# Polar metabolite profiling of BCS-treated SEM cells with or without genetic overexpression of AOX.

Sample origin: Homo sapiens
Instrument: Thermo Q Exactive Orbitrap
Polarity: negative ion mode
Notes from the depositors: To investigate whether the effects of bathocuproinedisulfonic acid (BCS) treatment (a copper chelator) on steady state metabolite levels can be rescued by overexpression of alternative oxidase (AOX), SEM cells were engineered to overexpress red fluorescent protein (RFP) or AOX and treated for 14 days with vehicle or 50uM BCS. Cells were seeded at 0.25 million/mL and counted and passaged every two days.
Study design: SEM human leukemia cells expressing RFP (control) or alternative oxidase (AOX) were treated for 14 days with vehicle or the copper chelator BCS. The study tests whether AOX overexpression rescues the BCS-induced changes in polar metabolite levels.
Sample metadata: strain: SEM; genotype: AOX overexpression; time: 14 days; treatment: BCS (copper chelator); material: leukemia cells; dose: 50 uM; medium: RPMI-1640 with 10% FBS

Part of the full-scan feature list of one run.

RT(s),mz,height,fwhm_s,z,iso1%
1080,652.791,1.7e6,21,1,17
1080,310.935,2.1e6,26,1,6
1081,559.816,2.8e6,19,1,9
1082,166.957,1.0e7,31,-,-
1082,930.694,4.1e6,19,-,-
1082,184.968,1.8e6,34,-,-
1082,80.012,1.3e6,34,-,-
1083,314.900,1.3e6,19,-,-
1104,310.878,1.4e6,11,1,4
1104,244.906,2.1e6,11,1,3
1106,204.913,3.1e6,12,1,2
1106,116.960,2.6e6,6,-,-
1109,138.942,1.9e6,17,1,1
1109,260.880,1.2e6,10,1,2
1112,220.887,2.9e6,15,1,2
1116,116.960,5.3e6,22,1,1
1116,91.022,1.8e6,28,-,-
1116,160.949,1.6e6,25,1,3
1116,72.970,1.6e6,20,-,-
1118,236.861,2.9e6,17,1,2
1129,122.968,2.8e6,6,-,-
1129,100.986,2.0e6,6,-,-
1129,204.913,1.7e6,6,-,-
1133,91.022,1.9e6,11,-,-
1149,91.022,2.0e6,16,-,-
1162,94.981,1.7e6,30,-,-
1171,91.022,1.8e6,20,-,-
1185,94.981,1.6e6,11,-,-
1191,94.981,1.6e6,9,-,-
